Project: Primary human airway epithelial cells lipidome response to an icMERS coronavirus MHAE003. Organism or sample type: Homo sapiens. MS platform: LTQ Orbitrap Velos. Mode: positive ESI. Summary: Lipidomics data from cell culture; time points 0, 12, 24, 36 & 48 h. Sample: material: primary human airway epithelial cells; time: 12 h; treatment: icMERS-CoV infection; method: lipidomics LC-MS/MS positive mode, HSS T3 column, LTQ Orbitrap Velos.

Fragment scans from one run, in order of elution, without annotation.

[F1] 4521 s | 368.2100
	115.133 953
	133.139 1019
	161.201 1047
	181.147 1127
	197.134 832
	215.214 1882
	227.269 923
	238.254 1811
	270.281 863
	283.276 880
	306.345 997
	308.365 9999
	311.385 3715
	312.350 1327
	323.947 1435
	325.100 2355
	326.259 2464
	331.130 1078
	354.144 895

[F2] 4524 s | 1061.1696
	183.068 444
	184.073 9999
	185.075 1481
	199.186 428
	215.930 410
	257.243 460
	292.084 398
	323.209 432
	373.406 416
	391.142 565
	451.200 408
	507.142 489
	560.722 412
	584.500 385
	586.998 529
	787.072 493
	958.280 504

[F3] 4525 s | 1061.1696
	949.377 218
	1006.405 262
	1008.538 233
	1025.565 951
	1026.449 765
	1043.419 9999
	1044.215 960

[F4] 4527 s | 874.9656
	562.839 1332
	575.665 989
	577.777 1038
	603.826 708
	689.830 2247
	840.200 695
	845.223 712
	857.125 6839
	858.210 9999

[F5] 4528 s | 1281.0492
	632.180 462
	650.883 434
	652.855 455
	668.063 895
	692.796 734
	693.826 878
	694.948 9999
	695.824 1730
	703.025 540
	720.795 438
	722.946 619
	756.602 721
	816.816 684
	849.183 485
	859.169 579
	885.182 489
	954.963 612
	1026.325 556
	1028.222 593
	1029.006 1966
	1047.075 492
	1070.970 491
	1127.214 444
	1135.527 845
	1149.532 437
	1196.312 824
	1219.904 603
	1221.612 1958
	1235.930 612
	1245.800 488
	1248.309 417
	1249.003 581
	1262.693 3343
	1263.485 5239
	1264.221 873
	1274.453 471

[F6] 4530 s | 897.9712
	184.125 539
	435.709 675
	463.702 597
	477.711 467
	547.805 442
	561.883 615
	575.879 624
	589.896 801
	601.854 549
	603.887 696
	617.996 561
	631.772 446
	645.924 435
	659.998 574
	674.047 665
	687.982 957
	701.983 700
	715.971 665
	730.056 1311
	744.115 470
	758.144 647
	772.137 474
	786.115 628
	800.077 1044
	812.952 387
	814.134 1099
	828.236 826
	838.178 711
	839.027 556
	840.059 521
	842.236 763
	852.301 387
	862.073 392
	880.219 9999
	881.095 1082
	881.955 478

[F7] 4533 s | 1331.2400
	353.388 399
	415.698 249
	435.486 249
	463.669 256
	481.706 370
	483.855 515
	531.686 283
	557.787 253
	599.829 313
	613.792 364
	639.506 292
	665.101 315
	665.948 1113
	667.053 607
	681.936 246
	694.167 316
	804.083 330
	818.013 548
	824.038 283
	844.095 289
	886.145 667
	892.133 298
	926.169 460
	954.152 260
	960.221 320
	1022.244 293
	1054.422 282
	1122.437 332
	1158.477 542
	1218.679 281
	1232.677 491
	1271.471 280
	1273.787 285
	1312.570 401
	1313.547 818
	1314.616 9999

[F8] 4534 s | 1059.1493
	485.366 416
	607.465 476
	628.004 414
	630.883 572
	642.840 407
	677.971 450
	683.953 459
	686.982 410
	747.077 427
	762.216 395
	805.831 593
	806.924 623
	928.567 390
	940.750 521
	959.153 484
	964.492 619
	975.307 639
	983.584 1033
	998.904 1108
	999.643 705
	1001.308 460
	1003.327 622
	1005.609 485
	1006.518 529
	1010.653 569
	1013.354 572
	1015.880 381
	1022.658 684
	1023.536 518
	1024.506 5791
	1025.276 709
	1031.573 469
	1041.426 9999
	1042.469 6073
	1043.229 458
	1049.909 632

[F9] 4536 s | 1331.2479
	464.679 415
	481.798 549
	685.887 452
	689.017 439
	736.063 409
	751.036 659
	756.891 857
	823.573 403
	830.947 493
	839.290 524
	862.805 397
	885.162 536
	886.335 403
	887.167 389
	943.785 542
	956.191 449
	962.217 654
	1010.480 478
	1011.471 400
	1051.386 487
	1063.547 391
	1162.305 496
	1163.129 542
	1168.556 394
	1189.668 579
	1206.719 707
	1208.484 449
	1220.576 470
	1245.766 673
	1246.757 491
	1258.742 567
	1260.751 419
	1273.723 1461
	1314.867 551
	1315.673 1451
	1316.677 9999

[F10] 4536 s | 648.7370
	647.726 1639
	648.357 52
	648.406 55
	648.457 66
	648.507 70
	648.553 61
	648.737 9999
	648.907 51
	648.955 64
	649.005 63
	649.055 55

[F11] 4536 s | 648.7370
	648.304 2225
	649.076 9999

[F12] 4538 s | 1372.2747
	361.348 664
	499.835 507
	614.938 1232
	627.846 663
	667.140 617
	689.993 954
	765.042 740
	765.867 607
	797.968 508
	827.413 550
	954.046 555
	958.037 1341
	1049.924 460
	1067.243 571
	1187.320 1290
	1199.255 674
	1205.179 457
	1211.654 1401
	1224.031 541
	1225.856 653
	1243.858 1449
	1257.684 786
	1258.833 525
	1274.949 771
	1297.740 909
	1300.529 661
	1313.718 825
	1318.256 597
	1326.837 552
	1327.923 790
	1329.002 604
	1333.805 639
	1337.953 1828
	1340.569 871
	1354.827 3789
	1355.748 9999

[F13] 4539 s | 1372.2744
	475.520 2500
	606.687 2597
	615.707 3056
	624.822 2793
	649.842 4341
	767.606 3718
	781.215 4415
	789.052 1990
	809.224 2103
	958.321 1901
	976.343 2172
	1018.673 2680
	1028.307 1807
	1043.182 1883
	1088.369 2188
	1121.078 2396
	1163.494 2969
	1210.686 2448
	1214.924 2259
	1253.323 2428
	1257.043 2865
	1274.006 5008
	1287.316 6950
	1297.747 2641
	1300.640 4470
	1302.988 2319
	1307.169 2093
	1312.350 2624
	1314.842 7758
	1316.595 2534
	1324.057 2880
	1337.859 3158
	1344.874 2019
	1353.740 1983
	1354.673 9999
	1356.133 2867

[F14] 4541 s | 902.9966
	590.893 1308
	591.887 651
	603.806 1116
	647.044 1081
	885.257 6175
	886.279 9999

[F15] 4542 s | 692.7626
	329.393 1083
	412.663 634
	538.808 1186
	675.008 9999
	676.010 6750

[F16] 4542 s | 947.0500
	592.825 265
	887.078 523
	887.958 418
	888.869 331
	910.879 254
	928.216 1010
	929.366 3779
	930.238 9999

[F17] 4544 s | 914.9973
	880.153 3256
	896.612 1634
	897.275 9363
	898.252 9999

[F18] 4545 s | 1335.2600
	480.752 1215
	499.606 1739
	516.668 1531
	587.685 1719
	615.892 1177
	626.836 1354
	695.983 2016
	717.041 2227
	725.650 1366
	735.825 1118
	748.854 1521
	750.906 1268
	1036.403 1691
	1037.652 1224
	1070.349 2136
	1071.548 1392
	1099.129 1784
	1149.992 1391
	1161.601 1441
	1162.461 1981
	1187.646 1283
	1206.310 1490
	1247.907 5492
	1248.766 1901
	1251.301 1100
	1273.882 3135
	1275.817 2325
	1276.432 1416
	1277.863 4586
	1278.804 1741
	1288.301 1625
	1293.680 2110
	1299.848 1571
	1317.767 9999
	1318.599 8814
	1319.395 1489

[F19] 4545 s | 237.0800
	116.968 3557
	134.979 380
	195.036 9999
	237.083 1129

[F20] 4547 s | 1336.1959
	106.920 1288
	134.879 1142
	176.140 1283
	203.241 1144
	210.014 1213
	280.229 1114
	287.703 1164
	338.259 1200
	341.843 1086
	397.805 1267
	541.414 1114
	649.735 2551
	680.887 1228
	694.216 1141
	791.464 1302
	812.924 1371
	848.956 1170
	958.585 1326
	1065.853 1159
	1233.658 1333
	1298.173 3344
	1309.627 1780
	1315.963 1315
	1336.198 9999

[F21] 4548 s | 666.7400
	338.378 390
	339.382 476
	352.394 7823
	353.397 9999
	354.400 1287
	356.389 917
	357.392 1162
	647.727 5286
	648.730 1703
	666.741 7468

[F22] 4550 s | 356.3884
	175.133 1171
	225.276 266
	228.280 343
	245.287 378
	251.289 713
	252.287 289
	256.254 509
	268.237 710
	269.290 847
	272.303 347
	282.353 1042
	283.241 346
	284.274 630
	285.046 433
	286.085 522
	296.351 2203
	298.292 1223
	301.288 259
	303.263 262
	311.345 914
	312.353 1409
	314.080 1009
	315.111 444
	318.741 321
	321.292 364
	326.330 586
	328.137 612
	339.330 9999
	340.326 1039

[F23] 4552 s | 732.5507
	184.229 9999
	302.197 363
	326.657 556
	340.371 392
	401.465 377
	436.773 446
	445.754 336
	465.524 625
	476.560 392
	493.472 328
	516.030 453
	547.594 1389
	551.405 494
	555.679 339
	563.654 505
	573.780 327
	577.913 404
	587.814 626
	591.836 336
	620.112 359
	634.875 634
	656.673 314
	662.992 507
	669.980 512
	673.090 711
	673.999 747
	674.759 1772
	676.914 473
	687.715 328
	689.002 390
	696.857 635
	697.866 467
	714.002 3522
	715.000 6847
	715.860 6080
	716.978 645

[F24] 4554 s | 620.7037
	602.777 9999

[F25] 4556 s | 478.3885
	142.145 554
	159.111 255
	189.206 438
	193.228 345
	222.221 249
	243.279 254
	295.308 258
	313.348 395
	337.400 2156
	338.349 400
	355.400 278
	366.391 683
	367.424 291
	368.409 358
	388.284 302
	391.467 264
	392.327 391
	393.326 918
	394.484 476
	401.423 361
	404.394 356
	405.402 515
	407.402 243
	415.438 1256
	417.880 706
	419.437 1615
	420.438 2659
	423.387 343
	432.664 619
	435.409 962
	443.481 1087
	450.757 664
	459.660 3711
	460.535 9999
	461.458 7149
	462.434 409

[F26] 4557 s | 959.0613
	97.101 317
	109.101 513
	111.117 516
	123.117 537
	133.993 316
	137.132 306
	140.144 414
	169.169 645
	184.074 283
	186.883 272
	197.912 272
	300.325 670
	315.158 296
	504.761 264
	644.450 318
	650.718 698
	786.110 275
	937.027 282
	941.036 437
	955.997 333
	959.056 9999

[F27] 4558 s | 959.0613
	595.027 256
	659.835 211
	845.219 353
	860.323 266
	861.273 256
	874.590 323
	886.152 234
	898.495 298
	899.201 654
	900.055 266
	901.191 504
	902.508 223
	915.099 314
	916.597 203
	923.508 543
	924.300 557
	940.539 1004
	941.418 5315
	942.331 9999

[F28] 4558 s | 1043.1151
	105.056 2142
	107.925 2453
	140.854 2307
	184.073 9999
	190.156 2742
	254.140 2268
	363.755 2056
	432.215 2413
	441.442 2348
	466.901 2378
	492.045 2159
	548.761 2394
	561.973 2256
	579.184 2357
	633.227 1978
	763.384 2168
	778.182 2632
	899.450 2321
	1024.882 2120

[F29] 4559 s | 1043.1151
	538.925 289
	556.438 285
	594.905 310
	623.275 262
	636.852 284
	643.580 277
	660.602 297
	661.302 309
	677.280 269
	678.506 336
	705.099 319
	790.734 285
	811.901 261
	816.572 429
	957.089 346
	958.089 265
	969.542 1030
	981.711 380
	982.864 450
	983.789 1429
	985.260 1184
	986.952 526
	988.952 474
	990.406 736
	995.985 273
	997.264 663
	999.543 418
	1007.538 1768
	1008.394 9999
	1009.325 317
	1011.590 261
	1012.396 312
	1024.755 571
	1025.411 7598
	1026.400 6327
	1027.325 481

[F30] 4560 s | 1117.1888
	248.307 675
	252.018 779
	692.009 638
	704.807 1063
	712.341 1279
	721.098 972
	753.062 674
	782.818 1000
	834.061 1462
	864.559 1549
	865.775 1924
	922.361 965
	955.020 996
	963.478 1260
	972.493 700
	996.584 826
	1011.487 1417
	1015.455 811
	1019.300 1287
	1042.045 1042
	1052.414 1091
	1057.737 1837
	1061.406 3665
	1064.049 862
	1071.284 1393
	1073.541 2083
	1080.668 834
	1081.631 1297
	1082.715 863
	1084.273 1398
	1087.350 1270
	1088.071 1218
	1089.609 770
	1095.299 1747
	1099.439 9999
	1100.405 2534

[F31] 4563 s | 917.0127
	181.905 514
	298.314 520
	348.265 487
	424.130 626
	479.241 534
	511.523 555
	518.735 523
	590.646 549
	829.623 624
	898.983 863
	917.011 9999

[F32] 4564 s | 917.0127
	517.894 266
	561.778 297
	563.395 279
	592.943 882
	605.151 287
	617.031 267
	618.016 368
	619.154 420
	635.584 251
	661.535 236
	686.593 283
	716.925 242
	754.800 301
	771.807 222
	773.211 241
	803.426 384
	804.369 219
	819.096 240
	829.847 539
	832.115 337
	839.088 540
	851.925 351
	855.465 366
	856.985 876
	858.782 658
	860.027 333
	861.220 220
	871.253 292
	872.173 253
	874.499 248
	875.561 381
	882.406 1216
	883.392 319
	899.087 6820
	900.255 9999
	901.281 645

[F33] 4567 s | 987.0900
	687.997 258
	824.586 281
	845.062 226
	893.928 206
	911.807 203
	926.778 488
	927.677 494
	928.803 460
	941.740 318
	951.278 443
	952.328 635
	968.488 2345
	969.785 8870
	970.414 9999

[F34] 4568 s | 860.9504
	184.073 76
	272.295 73
	282.315 253
	296.331 634
	300.326 2683
	328.357 216
	338.378 177
	352.394 361
	356.389 1494
	842.941 445
	860.951 9999

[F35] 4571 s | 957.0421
	562.856 219
	569.940 212
	590.874 207
	601.625 205
	628.038 340
	644.978 345
	770.870 200
	827.452 206
	831.326 257
	853.305 243
	856.066 385
	857.203 253
	859.177 288
	870.951 229
	871.789 233
	872.493 367
	880.147 261
	896.444 404
	897.229 536
	898.306 609
	899.159 768
	900.146 431
	912.171 227
	913.283 450
	913.940 220
	915.237 683
	921.481 256
	922.350 851
	928.365 296
	938.491 1313
	939.308 4803
	940.323 9999
	948.465 251

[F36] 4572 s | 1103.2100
	413.686 676
	471.421 638
	505.214 1583
	561.620 627
	569.607 838
	589.825 913
	624.784 1010
	627.934 665
	637.027 1049
	641.595 939
	718.976 819
	742.974 638
	749.665 765
	754.789 655
	802.101 908
	804.171 792
	828.199 553
	837.010 919
	847.028 570
	865.442 1073
	920.243 2436
	924.850 744
	937.046 803
	962.272 869
	972.984 540
	973.634 846
	974.266 695
	979.416 756
	1001.524 1768
	1004.131 1452
	1044.007 2200
	1054.383 730
	1073.475 732
	1075.478 1461
	1085.437 9999
	1086.505 807

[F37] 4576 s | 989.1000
	239.838 285
	320.715 276
	353.420 200
	577.881 372
	624.091 230
	624.973 306
	661.046 347
	773.903 207
	812.139 211
	826.358 279
	827.569 218
	912.382 202
	926.382 325
	928.645 514
	929.427 551
	930.285 395
	931.224 441
	936.275 309
	954.026 1025
	959.705 286
	970.526 2203
	971.771 8349
	972.411 9999
	973.229 430
	978.399 334
	979.428 371
	980.337 473
	982.282 505

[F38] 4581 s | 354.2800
	103.137 9999
	175.154 6923
	175.935 371
	296.304 261
	337.376 4792

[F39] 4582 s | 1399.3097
	313.366 569
	414.821 983
	463.543 617
	481.928 734
	506.743 620
	565.981 487
	577.765 615
	581.800 534
	609.724 475
	611.974 691
	613.696 626
	639.862 518
	667.755 714
	668.922 676
	682.126 542
	735.973 857
	748.952 652
	750.086 504
	819.116 562
	824.202 715
	831.082 777
	873.227 546
	887.096 840
	954.296 740
	959.984 643
	1023.416 1141
	1064.464 543
	1091.459 1101
	1096.331 664
	1143.640 556
	1147.428 689
	1205.609 586
	1342.588 1243
	1382.825 2641
	1383.801 9999
	1385.995 588

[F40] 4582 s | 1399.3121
	423.655 525
	427.509 469
	463.682 413
	481.781 400
	503.831 1034
	537.715 1141
	603.853 619
	611.957 593
	617.811 477
	667.771 923
	749.956 971
	798.159 458
	806.288 541
	818.156 616
	824.237 586
	857.979 514
	860.644 971
	886.210 681
	898.381 626
	900.023 473
	984.074 410
	986.168 540
	1000.328 494
	1020.355 420
	1022.032 475
	1054.319 433
	1090.566 752
	1148.323 450
	1226.533 1306
	1230.616 530
	1232.405 815
	1342.665 514
	1343.719 510
	1382.721 9999
	1383.542 927
	1384.381 496
